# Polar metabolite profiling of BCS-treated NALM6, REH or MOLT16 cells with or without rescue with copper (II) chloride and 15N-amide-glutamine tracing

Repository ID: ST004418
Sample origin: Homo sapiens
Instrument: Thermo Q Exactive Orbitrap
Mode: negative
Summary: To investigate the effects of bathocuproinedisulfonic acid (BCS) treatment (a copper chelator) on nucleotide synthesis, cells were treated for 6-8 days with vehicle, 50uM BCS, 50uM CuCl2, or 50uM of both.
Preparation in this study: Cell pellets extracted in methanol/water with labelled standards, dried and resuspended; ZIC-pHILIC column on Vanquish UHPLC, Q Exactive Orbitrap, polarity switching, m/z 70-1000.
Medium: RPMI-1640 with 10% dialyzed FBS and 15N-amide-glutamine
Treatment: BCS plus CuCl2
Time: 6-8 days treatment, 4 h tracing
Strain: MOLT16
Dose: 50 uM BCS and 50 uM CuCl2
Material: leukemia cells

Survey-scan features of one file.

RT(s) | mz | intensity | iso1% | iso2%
173 | 367.017 | 3.0e5 | - | -
173 | 179.992 | 1.9e5 | - | -
173 | 210.042 | 1.4e5 | - | -
174 | 123.904 | 3.7e5 | - | -
174 | 522.084 | 3.0e5 | 37 | -
174 | 122.997 | 2.6e5 | - | -
174 | 190.056 | 2.5e5 | - | -
174 | 101.061 | 2.2e5 | - | -
174 | 177.032 | 1.6e5 | - | -
174 | 143.073 | 1.6e5 | - | -
176 | 224.979 | 3.5e5 | - | -
176 | 181.063 | 2.1e5 | - | -
176 | 734.008 | 1.7e5 | - | -
176 | 123.010 | 1.5e5 | - | -
176 | 577.090 | 1.5e5 | - | -
177 | 135.063 | 4.0e5 | - | -
177 | 533.993 | 2.9e5 | - | -
177 | 172.959 | 2.8e5 | - | -
179 | 132.058 | 1.0e6 | - | -
179 | 209.004 | 9.1e5 | - | -
179 | 366.970 | 8.2e5 | - | -
179 | 148.053 | 6.8e5 | - | -
179 | 121.054 | 6.7e5 | - | -
179 | 339.030 | 6.0e5 | 17 | -
179 | 145.054 | 5.5e5 | - | -
179 | 366.351 | 5.4e5 | 41 | -
179 | 171.069 | 5.4e5 | - | -
179 | 353.050 | 4.9e5 | 23 | -
179 | 120.058 | 4.6e5 | - | -
179 | 157.053 | 4.3e5 | - | -
179 | 166.056 | 4.2e5 | - | -
179 | 159.069 | 4.2e5 | - | -
179 | 107.038 | 4.2e5 | - | -
179 | 175.064 | 4.0e5 | - | -
179 | 100.041 | 3.8e5 | - | -
179 | 163.064 | 3.7e5 | - | -
179 | 118.043 | 3.5e5 | - | -
179 | 257.982 | 3.3e5 | - | -
179 | 133.054 | 3.3e5 | - | -
179 | 135.016 | 3.2e5 | - | -
179 | 162.069 | 3.1e5 | - | -
179 | 150.069 | 3.1e5 | - | -
179 | 147.069 | 3.0e5 | - | -
179 | 189.079 | 2.9e5 | - | -
179 | 552.094 | 2.9e5 | - | -
179 | 299.996 | 2.2e5 | - | -
179 | 160.053 | 1.8e5 | - | -
179 | 367.351 | 1.8e5 | 69 | -
179 | 135.068 | 1.6e5 | - | -
179 | 111.022 | 1.5e5 | - | -
180 | 121.031 | 2.2e6 | - | -
180 | 135.064 | 5.2e5 | - | -
180 | 407.002 | 4.8e5 | 23 | 11
180 | 135.053 | 3.6e5 | - | -
180 | 548.063 | 3.2e5 | 30 | -
180 | 442.933 | 2.1e5 | 27 | -
180 | 178.985 | 1.8e5 | - | -
180 | 354.030 | 1.7e5 | 9 | -
180 | 398.952 | 1.4e5 | - | -
182 | 116.037 | 1.6e5 | - | -
183 | 492.877 | 1.5e5 | - | -
183 | 397.948 | 8.9e5 | - | -
183 | 135.052 | 2.6e5 | - | -
183 | 512.063 | 2.0e5 | 37 | -
184 | 299.041 | 1.4e5 | - | -
184 | 219.042 | 2.1e5 | - | -
187 | 251.068 | 1.4e5 | - | -
189 | 132.058 | 2.0e6 | - | -
189 | 91.030 | 1.7e6 | - | -
189 | 148.053 | 1.6e6 | - | -
189 | 145.054 | 1.6e6 | - | -
189 | 150.003 | 1.5e6 | - | -
189 | 136.053 | 1.4e6 | - | -
189 | 121.054 | 1.4e6 | - | -
189 | 180.989 | 1.4e6 | - | -
189 | 122.038 | 1.2e6 | - | -
189 | 82.041 | 1.1e6 | - | -
189 | 120.058 | 1.0e6 | - | -
189 | 163.064 | 1.0e6 | - | -
189 | 134.038 | 9.2e5 | - | -
189 | 95.025 | 9.0e5 | - | -
189 | 157.053 | 8.1e5 | - | -
189 | 130.043 | 8.0e5 | - | -
189 | 131.038 | 7.4e5 | - | -
189 | 171.069 | 7.3e5 | - | -
189 | 159.069 | 7.3e5 | - | -
189 | 179.058 | 7.3e5 | - | -
189 | 97.041 | 7.1e5 | - | -
189 | 124.053 | 7.0e5 | - | -
189 | 133.054 | 6.9e5 | - | -
189 | 162.069 | 6.8e5 | - | -
189 | 98.025 | 6.7e5 | - | -
189 | 118.043 | 6.7e5 | - | -
189 | 137.037 | 6.6e5 | - | -
189 | 111.058 | 6.5e5 | - | -
189 | 125.037 | 6.0e5 | - | -
189 | 113.037 | 4.7e5 | - | -
189 | 139.053 | 4.1e5 | - | -
189 | 110.038 | 3.9e5 | - | -
189 | 185.084 | 2.6e5 | - | -
189 | 123.022 | 2.6e5 | - | -
189 | 135.053 | 2.5e5 | - | -
189 | 183.068 | 2.5e5 | - | -
189 | 114.021 | 2.4e5 | - | -
189 | 209.058 | 2.3e5 | - | -
189 | 179.001 | 2.1e5 | - | -
189 | 153.032 | 1.9e5 | - | -
189 | 126.021 | 1.8e5 | - | -
189 | 204.079 | 1.7e5 | - | -
189 | 101.036 | 1.7e5 | - | -
189 | 179.047 | 1.7e5 | - | -
189 | 152.037 | 1.5e5 | - | -
189 | 165.042 | 1.5e5 | - | -
189 | 119.063 | 1.5e5 | - | -
189 | 383.057 | 1.4e5 | - | -
190 | 490.882 | 6.8e5 | - | -
190 | 448.966 | 4.1e5 | - | -
190 | 202.037 | 2.6e5 | - | -
190 | 564.003 | 2.1e5 | - | -
190 | 340.014 | 1.7e5 | - | -
193 | 105.020 | 2.0e5 | - | -
193 | 179.990 | 1.5e5 | - | -
193 | 491.885 | 1.4e5 | - | -
195 | 126.970 | 2.3e6 | - | -
195 | 366.351 | 1.9e5 | - | -
196 | 193.063 | 3.3e5 | - | -
196 | 163.053 | 3.3e5 | - | -
196 | 172.959 | 2.9e5 | - | -
196 | 179.001 | 1.9e5 | - | -
196 | 204.977 | 1.7e5 | - | -
198 | 381.970 | 1.2e6 | 14 | 11
198 | 161.991 | 9.5e5 | - | -
198 | 378.989 | 7.7e5 | - | -
198 | 257.031 | 1.5e5 | - | -
198 | 287.998 | 1.5e5 | - | -
199 | 396.999 | 1.1e6 | - | -
199 | 167.995 | 2.2e6 | 6 | -
199 | 136.996 | 7.9e5 | - | -
199 | 87.045 | 2.5e5 | - | -
199 | 179.058 | 1.9e5 | - | -
199 | 100.986 | 1.6e5 | - | -
199 | 167.000 | 1.5e5 | - | -
201 | 123.010 | 1.3e6 | - | -
201 | 117.021 | 1.0e6 | - | -
201 | 89.025 | 9.9e5 | - | -
201 | 135.032 | 8.8e5 | - | -
201 | 161.011 | 6.4e5 | - | -
201 | 186.005 | 4.4e5 | - | -
201 | 290.980 | 2.5e5 | - | -
201 | 398.003 | 1.7e5 | - | -
202 | 412.956 | 9.4e5 | - | -
202 | 461.909 | 6.2e5 | - | -
202 | 154.016 | 4.0e5 | - | -
202 | 179.002 | 1.8e5 | - | -
202 | 341.099 | 1.8e5 | - | -
202 | 153.989 | 1.5e5 | - | -
204 | 152.000 | 3.3e5 | - | -
204 | 392.986 | 2.5e5 | - | -
204 | 184.970 | 2.0e5 | - | -
205 | 260.923 | 5.6e5 | - | -
205 | 426.698 | 2.5e5 | - | -
205 | 171.014 | 1.8e5 | - | -
205 | 166.986 | 1.6e5 | - | -
207 | 123.010 | 1.9e6 | - | -
207 | 175.026 | 9.4e5 | - | -
207 | 448.920 | 4.5e5 | 19 | -
207 | 886.855 | 3.9e5 | - | -
207 | 141.021 | 3.8e5 | - | -
207 | 427.174 | 3.3e5 | - | -
207 | 184.970 | 2.6e5 | - | -
207 | 154.995 | 1.6e5 | - | -
207 | 143.960 | 1.5e5 | - | -
208 | 552.937 | 4.2e5 | - | -
208 | 426.985 | 1.8e5 | - | -
208 | 151.965 | 1.1e6 | - | -
208 | 172.959 | 3.3e5 | - | -
208 | 124.053 | 2.5e5 | - | -
208 | 136.055 | 2.2e5 | - | -
208 | 213.983 | 1.9e5 | - | -
208 | 105.047 | 1.8e5 | - | -
208 | 179.993 | 1.6e5 | - | -
208 | 140.000 | 1.4e5 | - | -
209 | 274.985 | 2.1e6 | - | -
209 | 96.999 | 2.1e5 | - | -
209 | 108.996 | 2.0e5 | - | -
209 | 93.035 | 1.4e5 | - | -
211 | 152.973 | 1.9e6 | - | -
211 | 150.987 | 8.1e5 | - | -
211 | 398.979 | 4.8e5 | - | -
211 | 876.865 | 4.8e5 | 44 | -
211 | 214.973 | 4.0e5 | - | -
211 | 153.990 | 3.8e5 | - | -
211 | 152.984 | 3.4e5 | - | -
211 | 106.997 | 3.1e5 | - | -
211 | 211.073 | 2.7e5 | - | -
211 | 147.031 | 2.7e5 | - | -
211 | 256.047 | 2.6e5 | - | -
211 | 186.966 | 2.5e5 | - | -
211 | 857.882 | 2.4e5 | - | -
211 | 96.960 | 2.1e5 | - | -
211 | 163.078 | 2.0e5 | - | -
211 | 426.890 | 1.9e5 | - | -
211 | 152.037 | 1.7e5 | - | -
211 | 170.981 | 1.6e5 | - | -
212 | 427.927 | 2.6e5 | - | -
212 | 216.934 | 3.9e5 | - | -
212 | 184.895 | 2.5e5 | - | -
214 | 382.984 | 3.9e5 | - | -
214 | 73.030 | 9.0e5 | - | -
214 | 83.014 | 4.8e5 | - | -
214 | 366.990 | 4.6e5 | - | -
214 | 145.016 | 3.3e5 | - | -
214 | 83.991 | 2.1e5 | - | -
214 | 183.954 | 2.0e5 | - | -
214 | 414.921 | 1.9e5 | - | -
214 | 887.858 | 1.6e5 | - | -
214 | 112.014 | 1.4e5 | - | -
215 | 404.930 | 1.7e5 | - | -
215 | 855.886 | 9.0e5 | - | -
215 | 198.978 | 8.4e5 | - | -
215 | 87.009 | 6.0e5 | - | -
215 | 167.960 | 3.4e5 | - | -
215 | 136.042 | 2.4e5 | - | -
217 | 856.880 | 8.2e5 | - | -
217 | 94.996 | 6.4e5 | - | -
217 | 430.941 | 4.2e5 | - | -
217 | 220.019 | 3.3e5 | - | -
217 | 184.955 | 3.2e5 | - | -
217 | 157.964 | 2.5e5 | - | -
217 | 341.957 | 2.0e5 | - | -
217 | 139.983 | 2.0e5 | - | -
217 | 115.042 | 1.9e5 | - | -
217 | 269.031 | 1.6e5 | - | -
218 | 854.883 | 2.2e6 | - | -
218 | 147.022 | 1.5e6 | - | -
218 | 212.966 | 1.1e6 | - | -
218 | 167.990 | 8.1e5 | - | -
218 | 426.703 | 5.9e5 | - | -
218 | 113.962 | 5.8e5 | - | -
218 | 115.005 | 5.6e5 | - | -
218 | 322.981 | 4.4e5 | - | -
218 | 427.166 | 4.3e5 | - | -
218 | 462.901 | 4.1e5 | - | -
218 | 825.911 | 3.9e5 | - | -
218 | 108.977 | 3.5e5 | - | -
218 | 127.969 | 3.3e5 | - | -
218 | 127.978 | 3.0e5 | - | -
218 | 281.078 | 2.9e5 | - | -
218 | 111.988 | 2.8e5 | - | -
218 | 92.998 | 2.5e5 | - | -
218 | 152.940 | 2.4e5 | - | -
218 | 282.008 | 2.3e5 | - | -
218 | 414.938 | 2.2e5 | - | -
219 | 520.964 | 1.9e6 | 16 | 15
219 | 383.951 | 5.4e5 | - | -
220 | 430.928 | 1.1e6 | - | -
220 | 268.047 | 9.2e5 | - | -
220 | 427.172 | 7.3e5 | - | -
220 | 844.893 | 5.4e5 | - | -
220 | 295.964 | 3.2e5 | - | -
220 | 109.989 | 3.1e5 | - | -
220 | 71.014 | 3.1e5 | - | -
220 | 619.959 | 2.7e5 | - | -
220 | 413.961 | 2.5e5 | - | -
220 | 308.960 | 2.3e5 | - | -
220 | 263.955 | 2.0e5 | - | -
220 | 289.102 | 1.9e5 | - | -
221 | 395.169 | 4.2e5 | - | -
221 | 187.961 | 5.3e5 | - | -
221 | 111.058 | 4.9e5 | - | -
221 | 120.011 | 3.9e5 | - | -
221 | 95.014 | 3.5e5 | - | -
221 | 336.020 | 2.2e5 | - | -
223 | 149.999 | 1.5e6 | - | -
223 | 183.001 | 1.2e6 | - | -
223 | 165.994 | 5.9e5 | - | -
224 | 340.963 | 1.6e5 | - | -
224 | 114.970 | 2.0e6 | - | -
224 | 106.997 | 8.0e5 | - | -
224 | 155.964 | 7.2e5 | - | -
224 | 255.063 | 4.7e5 | - | -
224 | 195.005 | 4.4e5 | - | -
225 | 291.957 | 2.3e6 | - | -
225 | 395.174 | 2.0e6 | 23 | -
225 | 294.961 | 1.9e6 | - | -
225 | 394.752 | 1.8e6 | - | -
225 | 340.954 | 1.7e6 | - | -
225 | 257.869 | 1.5e6 | - | -
225 | 153.990 | 1.1e6 | - | -
225 | 395.995 | 7.1e5 | - | -
225 | 192.031 | 6.4e5 | - | -
225 | 394.908 | 6.3e5 | - | -
225 | 443.096 | 6.0e5 | - | -
225 | 129.032 | 6.0e5 | - | -
225 | 245.972 | 5.3e5 | - | -
227 | 230.947 | 1.6e6 | - | -
227 | 156.967 | 1.2e6 | - | -
227 | 144.960 | 5.8e5 | - | -
227 | 230.963 | 4.4e5 | - | -
227 | 257.953 | 4.4e5 | - | -
227 | 139.031 | 4.0e5 | - | -
228 | 307.004 | 1.1e6 | - | -
228 | 231.955 | 7.1e5 | - | -
228 | 122.009 | 6.0e5 | - | -
228 | 242.005 | 4.4e5 | - | -
228 | 243.991 | 4.2e5 | - | -
228 | 641.945 | 3.2e5 | - | -
230 | 129.032 | 1.3e6 | - | -
230 | 84.976 | 4.9e5 | - | -
230 | 260.096 | 3.2e5 | - | -
231 | 128.966 | 1.7e6 | - | -
231 | 168.968 | 8.6e5 | - | -
231 | 141.957 | 8.6e5 | - | -
231 | 92.014 | 7.1e5 | - | -
231 | 233.978 | 6.5e5 | - | -
231 | 290.958 | 5.3e5 | - | -
233 | 184.024 | 1.1e6 | - | -
233 | 212.019 | 8.1e5 | - | -
233 | 87.997 | 6.8e5 | - | -
234 | 258.187 | 2.5e5 | - | -
234 | 261.959 | 1.4e6 | - | -
234 | 138.992 | 1.2e6 | - | -
236 | 394.923 | 1.7e6 | - | -
236 | 259.964 | 1.0e6 | - | -
236 | 200.957 | 8.6e5 | - | -
236 | 168.014 | 7.9e5 | - | -
236 | 230.995 | 6.8e5 | - | -
237 | 138.993 | 1.8e6 | - | -
237 | 179.997 | 1.8e6 | - | -
237 | 307.004 | 1.7e6 | - | -
237 | 136.996 | 1.5e6 | - | -
237 | 416.948 | 1.3e6 | - | -
237 | 244.008 | 7.1e5 | - | -
237 | 233.987 | 6.6e5 | - | -
237 | 302.015 | 4.9e5 | - | -
238 | 257.956 | 1.7e6 | - | -
238 | 175.983 | 1.1e6 | - | -
240 | 395.941 | 1.6e6 | - | -
240 | 395.946 | 1.5e6 | - | -
240 | 321.985 | 1.7e6 | - | -
240 | 395.995 | 1.5e6 | - | -
240 | 618.955 | 1.1e6 | - | -
240 | 87.996 | 1.1e6 | - | -
240 | 185.962 | 1.0e6 | - | -
240 | 257.944 | 9.5e5 | - | -
240 | 395.046 | 8.2e5 | - | -
240 | 594.980 | 7.9e5 | - | -
241 | 395.757 | 7.6e5 | - | -
241 | 153.008 | 1.4e6 | - | -
241 | 258.012 | 1.2e6 | - | -
241 | 380.986 | 1.2e6 | - | -
241 | 176.985 | 1.1e6 | - | -
241 | 247.978 | 9.5e5 | - | -
243 | 197.978 | 1.8e6 | - | -
243 | 138.982 | 1.5e6 | - | -
243 | 189.980 | 1.4e6 | - | -
243 | 367.007 | 1.3e6 | - | -
243 | 275.013 | 1.0e6 | - | -
243 | 141.987 | 1.0e6 | - | -
243 | 302.967 | 8.6e5 | - | -
243 | 307.126 | 7.8e5 | - | -
244 | 154.998 | 1.4e6 | - | -
244 | 310.978 | 1.4e6 | - | -
244 | 351.012 | 1.3e6 | - | -
244 | 126.988 | 1.2e6 | - | -
244 | 309.994 | 9.1e5 | - | -
244 | 227.012 | 4.2e5 | - | -
246 | 257.952 | 1.5e6 | - | -
246 | 138.944 | 1.5e6 | - | -
246 | 200.985 | 1.3e6 | - | -
246 | 152.940 | 7.1e5 | - | -
247 | 395.015 | 1.0e6 | - | -
247 | 261.974 | 2.3e6 | - | -
247 | 259.971 | 2.0e6 | - | -
247 | 259.964 | 1.8e6 | - | -
249 | 258.008 | 2.2e6 | - | -
249 | 87.997 | 2.1e6 | - | -
249 | 257.939 | 1.6e6 | - | -
249 | 78.906 | 1.1e6 | - | -
249 | 258.020 | 1.0e6 | - | -
250 | 245.972 | 2.2e6 | - | -
250 | 274.001 | 1.9e6 | - | -
250 | 212.019 | 1.9e6 | - | -
250 | 138.992 | 1.8e6 | - | -
250 | 173.008 | 1.6e6 | - | -
250 | 80.965 | 9.0e5 | - | -
250 | 243.991 | 8.4e5 | - | -
250 | 395.763 | 7.2e5 | - | -
251 | 153.990 | 2.2e6 | - | -
251 | 277.990 | 2.2e6 | - | -
251 | 155.978 | 2.2e6 | - | -
251 | 215.988 | 1.6e6 | - | -
251 | 154.995 | 1.6e6 | - | -
251 | 259.868 | 1.1e6 | - | -
251 | 286.972 | 1.0e6 | - | -
251 | 263.972 | 9.0e5 | - | -
253 | 258.024 | 1.7e6 | - | -
253 | 218.991 | 1.4e6 | - | -
253 | 255.234 | 1.1e6 | - | -
253 | 227.012 | 1.1e6 | - | -
